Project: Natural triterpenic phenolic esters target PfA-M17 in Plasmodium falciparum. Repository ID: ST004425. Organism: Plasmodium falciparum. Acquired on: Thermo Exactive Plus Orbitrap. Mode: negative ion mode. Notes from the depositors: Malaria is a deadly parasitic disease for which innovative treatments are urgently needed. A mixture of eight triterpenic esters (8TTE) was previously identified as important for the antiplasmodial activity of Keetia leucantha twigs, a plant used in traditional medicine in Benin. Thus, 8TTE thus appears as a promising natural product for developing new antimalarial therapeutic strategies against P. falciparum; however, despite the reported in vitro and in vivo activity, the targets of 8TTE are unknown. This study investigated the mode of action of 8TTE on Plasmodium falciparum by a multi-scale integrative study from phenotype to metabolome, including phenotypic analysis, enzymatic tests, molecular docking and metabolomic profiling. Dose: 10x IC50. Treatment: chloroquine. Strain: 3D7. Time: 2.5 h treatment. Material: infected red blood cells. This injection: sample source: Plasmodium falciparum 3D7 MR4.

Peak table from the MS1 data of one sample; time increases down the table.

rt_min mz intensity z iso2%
19.34 498.389 7.6e5 - -
19.34 382.222 7.1e5 - -
19.34 485.357 5.6e5 - -
19.34 483.342 3.9e5 - -
19.34 555.399 3.7e5 - -
19.34 517.383 3.4e5 - -
19.34 379.222 3.3e5 - -
19.34 492.331 3.2e5 - -
19.35 369.274 2.3e6 1 -
19.35 328.248 1.6e6 1 -
19.35 538.420 9.6e5 - -
19.35 350.279 9.5e5 - -
19.35 317.199 9.2e5 - -
19.35 388.269 9.1e5 - -
19.35 607.430 7.7e5 - -
19.35 330.191 7.7e5 - -
19.35 508.373 5.9e5 - -
19.35 318.207 5.4e5 - -
19.35 513.388 5.2e5 - -
19.35 336.253 4.4e5 - -
19.35 495.378 4.1e5 - -
19.35 557.414 4.1e5 - -
19.35 257.175 3.8e5 - -
19.36 288.217 3.3e6 1 -
19.36 296.205 9.8e5 - -
19.36 268.154 6.2e5 - -
19.36 373.221 6.1e5 - -
19.36 298.237 5.6e5 - -
19.36 480.342 5.6e5 - -
19.36 400.288 4.5e5 - -
19.36 307.201 4.4e5 - -
19.36 556.430 4.4e5 - -
19.36 319.196 3.9e5 - -
19.36 328.175 3.5e5 - -
19.36 362.214 3.4e5 - -
19.37 325.248 2.5e6 1 -
19.37 525.388 1.9e6 - -
19.37 524.404 1.9e6 1 -
19.37 437.336 1.1e6 1 -
19.37 395.326 7.8e5 - -
19.37 543.399 7.6e5 - -
19.37 367.222 7.4e5 - -
19.37 509.393 5.7e5 - -
19.37 471.342 4.1e5 - -
19.37 317.222 3.7e5 - -
19.37 429.314 3.7e5 - -
19.37 349.225 3.4e5 - -
19.37 386.234 3.4e5 - -
19.37 818.588 3.3e5 - -
19.37 606.446 3.1e5 - -
19.38 415.316 2.8e6 1 -
19.38 608.535 2.6e6 1 -
19.38 627.529 1.3e6 1 -
19.38 325.212 1.0e6 - -
19.38 583.503 8.3e5 - -
19.38 432.329 5.8e5 - -
19.38 349.211 5.7e5 - -
19.38 626.545 5.2e5 - -
19.38 573.482 4.5e5 - -
19.38 508.409 4.2e5 - -
19.38 527.404 4.2e5 - -
19.39 352.248 2.1e6 1 -
19.39 304.192 1.7e6 - -
19.39 647.534 1.0e6 1 -
19.39 569.487 1.0e6 1 -
19.39 555.471 9.1e5 - -
19.39 592.539 7.8e5 - -
19.39 576.399 6.2e5 - -
19.39 651.529 4.8e5 - -
19.39 640.561 4.6e5 - -
19.39 469.399 4.4e5 - -
19.39 553.456 4.2e5 - -
19.39 303.196 3.8e5 - -
19.39 540.399 3.6e5 - -
19.39 664.597 3.6e5 - -
19.39 565.492 3.4e5 - -
19.40 723.561 1.2e6 1 -
19.40 550.420 9.0e5 - -
19.40 624.529 8.1e5 - -
19.40 721.545 7.8e5 - -
19.40 624.456 6.7e5 - -
19.40 649.488 6.4e5 - -
19.40 682.461 6.2e5 - -
19.40 269.222 5.9e5 - -
19.40 656.483 5.7e5 - -
19.40 688.487 5.5e5 - -
19.40 692.482 5.4e5 - -
19.40 649.550 5.1e5 - -
19.40 683.493 4.8e5 - -
19.40 537.461 4.8e5 - -
19.40 408.308 4.3e5 - -
19.40 317.243 4.2e5 - -
19.40 640.524 3.8e5 - -
19.40 589.420 3.6e5 - -
19.41 313.212 3.4e6 1 -
19.41 386.326 2.9e6 - -
19.41 356.206 2.6e6 1 -
19.41 373.232 2.1e6 1 -
19.41 668.482 1.1e6 1 -
19.41 607.503 1.0e6 1 -
19.41 611.534 1.0e6 1 -
19.41 652.489 9.5e5 1 -
19.41 719.529 8.8e5 1 -
19.41 665.483 7.6e5 1 45
19.41 569.415 7.4e5 - -
19.41 663.466 6.4e5 - -
19.41 362.282 5.6e5 - -
19.41 720.514 5.4e5 - -
19.41 610.550 5.4e5 - -
19.41 716.531 5.4e5 - -
19.41 707.492 5.1e5 - -
19.41 614.435 5.1e5 - -
19.41 623.497 4.8e5 - -
19.41 739.556 4.7e5 - -
19.41 624.492 4.4e5 - -
19.41 620.461 4.2e5 - -
19.41 443.347 3.6e5 - -
19.42 553.420 9.5e5 - -
19.42 694.570 9.3e5 1 -
19.42 665.519 8.9e5 - -
19.42 579.471 8.4e5 - -
19.42 543.222 7.3e5 - -
19.42 690.503 6.8e5 - -
19.42 566.451 6.2e5 - -
19.42 591.435 5.9e5 - -
19.42 374.215 5.2e5 - -
19.42 557.487 4.4e5 - -
19.42 709.508 4.2e5 - -
19.42 429.275 4.1e5 - -
19.42 485.430 4.1e5 - -
19.42 326.347 4.0e5 - -
19.42 519.451 3.7e5 - -
19.42 707.529 3.6e5 - -
19.42 515.368 3.6e5 - -
19.42 706.497 3.3e5 - -
19.43 357.274 3.5e6 1 -
19.43 551.404 2.7e6 1 -
19.43 568.430 2.4e6 1 -
19.43 716.482 1.8e6 1 -
19.43 469.362 1.5e6 - -
19.43 527.477 1.3e6 1 -
19.43 634.477 1.3e6 - -
19.43 473.282 1.0e6 - -
19.43 662.581 8.5e5 1 -
19.43 617.414 8.4e5 - -
19.43 678.466 7.5e5 - -
19.43 681.514 7.4e5 1 -
19.43 566.414 6.9e5 - -
19.43 326.318 6.6e5 - -
19.43 330.207 5.8e5 - -
19.43 664.451 5.7e5 - -
19.43 472.286 5.6e5 - -
19.43 721.508 4.4e5 - -
19.43 416.263 4.2e5 - -
19.43 582.409 4.2e5 - -
19.43 326.262 4.0e5 - -
19.43 326.289 3.8e5 - -
19.43 684.477 3.8e5 - -
19.43 621.446 3.6e5 - -
19.43 597.519 3.6e5 - -
19.43 257.186 3.5e5 - -
19.43 565.383 3.5e5 - -
19.44 408.237 2.1e6 1 -
19.44 593.524 1.9e6 1 -
19.44 311.204 1.3e6 - -
19.44 535.409 1.2e6 1 -
19.44 666.467 8.5e5 1 -
19.44 723.525 4.0e5 - -
19.44 622.477 4.0e5 - -
19.44 680.482 3.6e5 - -
19.44 311.185 3.4e5 - -
19.44 625.513 1.4e6 1 -
19.44 681.477 4.5e5 - -
19.44 354.191 3.5e5 - -
19.45 320.222 2.6e6 1 -
19.45 293.186 1.4e6 - -
19.45 567.399 1.4e6 1 -
19.45 604.467 1.0e6 1 -
19.45 499.373 8.6e5 - -
19.45 366.300 5.6e5 - -
19.45 331.120 4.5e5 - -
19.45 654.467 4.0e5 - -
19.45 275.128 3.7e5 - -
19.45 266.194 3.6e5 - -
19.45 470.366 3.6e5 - -
19.45 612.419 3.6e5 - -
19.45 331.259 3.2e5 - -
19.46 703.534 1.9e6 1 -
19.46 360.219 1.8e6 - -
19.46 336.217 1.2e6 1 -
19.46 565.420 1.1e6 - -
19.46 598.441 7.5e5 - -
19.46 638.473 7.1e5 - -
19.46 336.289 7.0e5 - -
19.46 691.497 6.1e5 - -
19.46 737.541 6.0e5 - -
19.46 635.481 4.5e5 - -
19.46 650.543 4.0e5 - -
19.47 581.414 2.1e6 1 -
19.47 290.196 2.0e6 1 -
19.47 384.274 1.0e6 - -
19.47 355.295 1.0e6 - -
19.47 404.225 6.6e5 - -
19.47 372.248 5.3e5 - -
19.47 594.409 4.6e5 - -
19.47 263.128 4.1e5 - -
19.47 527.368 4.1e5 - -
19.47 612.456 3.8e5 - -
19.47 302.232 3.4e5 - -
19.47 545.378 3.4e5 - -
19.47 320.185 3.3e5 - -
19.48 636.529 3.0e6 1 -
19.48 592.430 1.2e6 1 -
19.48 263.212 1.1e6 - -
19.48 622.440 8.8e5 - -
19.48 638.508 7.7e5 - -
19.48 620.424 6.7e5 - -
19.48 648.456 6.4e5 - -
19.48 356.262 5.5e5 - -
19.48 630.446 4.7e5 - -
19.48 277.191 4.5e5 - -
19.48 310.237 3.9e5 - -
19.48 315.235 3.3e5 - -
19.49 279.159 3.7e6 1 -
19.49 280.178 1.9e6 1 -
19.49 306.206 1.2e6 - -
19.49 589.383 6.9e5 - -
19.49 636.493 6.1e5 - -
19.49 606.410 5.9e5 - -
19.49 619.441 5.7e5 - -
19.49 451.316 5.4e5 - -
19.49 301.248 4.7e5 - -
19.49 328.239 4.0e5 - -
19.49 562.420 3.7e5 - -
19.50 278.175 3.1e6 1 -
19.50 590.415 2.4e6 1 -
19.50 609.456 2.3e6 1 -
19.50 294.206 2.3e6 1 18
19.50 633.446 1.2e6 1 -
19.50 265.180 9.8e5 - -
19.50 457.399 7.9e5 - -
19.50 588.399 7.6e5 - -
19.50 552.399 5.7e5 - -
19.50 702.503 5.2e5 - -
19.50 342.208 4.8e5 - -
19.50 550.383 3.8e5 - -
19.50 622.513 3.5e5 - -
19.51 536.368 2.9e6 1 -
19.51 349.248 2.2e6 1 -
19.51 409.269 2.0e6 1 -
19.51 341.316 2.0e6 - -
19.51 603.435 9.3e5 - -
19.51 452.384 8.4e5 - -
19.51 332.269 5.6e5 - -
19.51 469.326 5.6e5 - -
19.51 745.509 5.1e5 - -
19.51 483.305 4.8e5 - -
19.51 359.225 4.3e5 - -
19.51 636.420 4.3e5 - -
19.51 258.170 4.2e5 - -
19.51 594.482 4.0e5 - -
19.51 606.446 4.0e5 - -
19.51 368.290 4.0e5 - -
19.51 620.497 3.4e5 - -
19.51 576.399 3.2e5 - -
19.52 316.227 2.9e6 1 -
19.52 644.461 1.0e6 1 -
19.52 354.263 8.8e5 - -
19.52 413.336 8.6e5 - -
19.52 615.435 8.0e5 - -
19.52 561.388 7.8e5 - -
19.52 295.238 7.6e5 - -
19.52 334.178 4.3e5 - -
19.52 278.211 4.0e5 - -
19.52 426.304 3.8e5 - -
19.53 339.300 3.3e6 1 -
19.53 661.550 1.7e6 1 -
19.53 422.289 1.5e6 1 -
19.53 370.214 1.0e6 1 46
19.53 467.347 7.1e5 - -
19.53 631.430 3.7e5 - -
19.54 332.222 2.3e6 1 -
19.54 373.261 7.1e5 - -
19.54 577.383 4.5e5 - -
19.54 669.482 4.4e5 - -
19.54 386.209 4.4e5 - -
19.54 342.319 4.3e5 - -
19.54 747.561 4.1e5 - -
19.54 364.259 4.0e5 - -
19.54 492.367 3.7e5 - -
19.54 525.352 3.4e5 - -
19.54 617.451 3.4e5 - -
19.55 357.227 1.4e6 - -
19.55 494.394 4.7e5 - -
19.55 465.295 4.7e5 - -
19.55 374.253 4.0e5 - -
19.56 316.248 2.0e6 1 -
19.56 441.404 1.6e6 1 -
19.56 322.237 1.3e6 1 -
19.56 256.227 6.0e5 - -
19.56 433.269 4.4e5 - -
19.56 367.222 4.3e5 - -
19.56 677.544 4.3e5 - -
19.56 605.451 3.8e5 - -
19.56 261.123 3.5e5 - -
19.57 346.222 3.0e6 1 -
19.57 325.248 2.2e6 1 -
19.57 318.227 2.1e6 1 -
19.57 340.248 1.9e6 1 -
19.57 375.277 1.3e6 1 33
19.57 347.232 1.2e6 1 -
19.57 305.207 8.7e5 - -
19.57 258.206 7.6e5 - -
19.57 416.300 4.4e5 - -
19.57 333.253 3.9e5 - -
19.57 406.258 3.8e5 - -
19.57 315.199 3.5e5 - -
19.58 427.352 1.3e6 - -
19.58 392.243 1.2e6 - -
19.58 413.264 9.6e5 - -
19.58 666.613 6.6e5 1 -
19.58 497.357 6.1e5 - -
19.58 280.227 5.9e5 - -
19.58 306.183 5.5e5 - -
19.58 293.222 5.3e5 - -
19.58 281.186 5.3e5 - -
19.58 466.363 4.9e5 - -
19.58 377.243 4.3e5 - -
19.58 443.311 3.3e5 - -
19.58 523.409 3.2e5 - -
19.58 321.253 3.2e5 - -
19.59 341.196 2.0e6 1 -
19.59 373.221 1.6e6 - -
19.59 395.254 8.2e5 - -
19.59 431.310 8.1e5 - -
19.59 629.450 7.5e5 - -
19.59 343.222 7.3e5 - -
19.59 281.175 7.1e5 - -
19.59 294.217 6.3e5 - -
19.59 452.336 5.7e5 - -
19.59 264.159 5.4e5 - -
19.59 570.446 5.0e5 - -
19.59 318.170 4.7e5 - -
19.59 291.206 4.4e5 - -
19.59 368.206 4.3e5 - -
19.59 286.237 4.2e5 - -
19.59 384.237 1.9e6 1 -
19.59 389.243 1.6e6 1 -
19.59 316.167 1.0e6 - -
19.59 575.404 9.9e5 - -
19.59 352.211 9.7e5 - -
19.59 331.222 9.1e5 - -
19.59 542.477 6.5e5 - -
19.59 271.201 6.0e5 - -
19.59 619.430 5.1e5 - -
19.59 267.207 4.6e5 - -
19.59 509.393 4.4e5 - -
19.59 510.378 4.3e5 - -
19.59 412.232 4.2e5 - -
19.59 284.266 3.8e5 - -
19.59 467.310 3.7e5 - -
19.59 362.243 3.6e5 - -
19.59 426.296 3.2e5 - -
19.60 401.336 3.3e6 - -
19.60 521.357 3.1e6 1 -
19.60 593.414 3.0e6 1 -
19.60 589.420 2.9e6 1 -
19.60 315.264 2.4e6 1 -
19.60 563.404 1.9e6 1 -
19.60 400.232 1.7e6 1 -
19.60 594.446 1.7e6 1 -
19.60 355.224 1.2e6 - -
19.60 364.211 9.2e5 - -
19.60 276.196 8.5e5 - -
19.60 438.284 7.9e5 - -
19.60 537.388 7.7e5 - -
19.60 579.471 7.7e5 - -
19.60 662.472 7.4e5 - -
19.60 436.305 7.1e5 - -
19.60 523.373 6.3e5 - -
19.60 566.423 6.2e5 - -
19.60 387.248 5.4e5 - -
19.60 649.440 5.4e5 - -
19.60 495.378 5.3e5 - -
19.60 454.315 4.5e5 - -
19.60 440.336 4.4e5 - -
19.60 317.243 4.2e5 - -
19.60 560.404 4.1e5 - -
19.60 393.238 3.9e5 - -
19.60 437.264 3.6e5 - -
19.60 607.431 3.5e5 - -
19.61 577.420 3.2e6 1 -
19.61 386.253 2.3e6 1 -
19.61 509.357 2.3e6 1 -
19.61 551.404 1.6e6 - -
19.61 403.258 1.4e6 - -
19.61 424.305 1.3e6 - -
19.61 357.190 1.1e6 - -
19.61 507.341 9.5e5 - -
19.61 553.420 8.7e5 - -
